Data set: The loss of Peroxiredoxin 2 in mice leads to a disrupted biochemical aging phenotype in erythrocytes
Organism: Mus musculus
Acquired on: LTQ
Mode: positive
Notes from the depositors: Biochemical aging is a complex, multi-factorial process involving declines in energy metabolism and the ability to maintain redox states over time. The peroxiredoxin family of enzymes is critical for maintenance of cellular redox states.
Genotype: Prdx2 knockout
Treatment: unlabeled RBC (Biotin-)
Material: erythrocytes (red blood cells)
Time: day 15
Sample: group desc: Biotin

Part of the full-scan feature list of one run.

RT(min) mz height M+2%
6.40 188.1 2.9e4 -
6.40 214.1 2.1e4 -
6.40 386.4 1.6e4 -
6.40 310.0 1.5e4 -
6.41 250.0 1.8e4 -
6.41 364.4 1.1e4 -
6.41 442.1 9.6e3 -
6.41 375.3 3.7e4 -
6.41 806.7 2.1e4 -
6.41 237.1 2.0e4 -
6.41 141.2 1.7e4 -
6.41 408.3 1.5e4 -
6.41 422.7 1.1e4 -
6.41 540.2 8.3e3 -
6.42 410.4 5.2e4 -
6.42 453.8 1.8e4 -
6.42 482.8 1.3e4 -
6.42 440.2 1.3e4 -
6.42 142.2 1.2e4 -
6.42 807.2 1.2e4 -
6.42 320.1 8.3e3 -
6.42 444.2 7.6e3 -
6.43 186.1 6.5e4 -
6.43 213.1 2.6e4 -
6.43 803.5 9.9e3 -
6.44 366.2 7.8e3 -
6.45 138.2 2.0e4 -
6.45 363.5 1.4e4 -
6.45 351.1 7.4e3 -
6.46 410.1 2.3e4 -
6.46 144.2 1.5e4 -
6.46 606.8 8.2e3 -
6.46 127.2 3.6e4 -
6.46 211.0 3.3e4 -
6.46 329.8 2.4e4 -
6.46 804.9 2.3e4 -
6.46 132.2 1.7e4 -
6.46 128.2 1.6e4 -
6.48 363.0 9.1e3 -
6.48 294.0 7.7e3 -
6.49 329.1 1.0e4 -
6.49 122.2 9.5e3 -
6.49 398.0 7.9e3 -
6.49 277.4 7.6e3 -
6.50 116.2 1.7e4 -
6.50 359.0 8.9e3 -
6.50 143.2 2.5e4 -
6.50 140.2 1.5e4 -
6.50 426.2 9.8e3 -
6.52 806.3 8.2e3 -
6.52 339.4 8.0e3 -
6.54 233.3 1.3e4 -
6.56 259.9 2.9e4 -
6.57 425.7 9.8e3 -
6.57 304.0 7.5e3 -
6.57 336.2 1.2e4 -
6.57 806.8 8.2e3 -
6.59 410.7 1.5e4 -
6.59 409.0 9.2e3 -
6.64 123.1 5.1e4 -
6.64 805.7 7.7e3 -
6.65 195.2 6.3e4 -
6.66 410.3 1.1e4 -
6.66 804.5 8.4e3 -
6.69 412.2 1.0e4 -
6.69 388.4 7.7e3 -
6.70 418.7 7.6e3 -
6.73 410.7 1.0e4 -
6.75 195.2 4.4e4 -
6.75 805.4 9.3e3 -
6.80 126.2 1.2e4 -
6.83 394.4 3.5e4 -
6.88 411.1 9.7e3 -
6.94 411.8 8.4e3 -
6.97 120.2 1.6e4 -
6.97 106.2 1.1e4 -
7.01 129.1 5.1e4 -
7.01 145.1 4.2e4 -
7.01 131.1 3.7e4 -
7.01 111.1 8.7e3 -
7.01 110.2 7.4e3 -
7.05 411.5 7.4e3 -
7.12 394.4 3.4e4 -
7.12 371.0 1.7e4 -
7.19 238.0 7.7e3 -
7.21 411.3 8.9e3 -
7.21 129.1 4.9e4 -
7.21 131.1 3.8e4 -
7.21 145.1 3.3e4 -
7.21 115.2 2.8e4 -
7.21 103.2 2.8e4 -
7.21 130.1 2.3e4 -
7.21 104.2 2.0e4 -
7.21 128.2 1.7e4 -
7.21 113.1 1.5e4 -
7.21 126.2 1.0e4 -
7.21 142.2 9.4e3 -
7.21 336.5 8.0e3 -
7.21 99.3 7.9e3 -
7.29 148.1 6.5e4 -
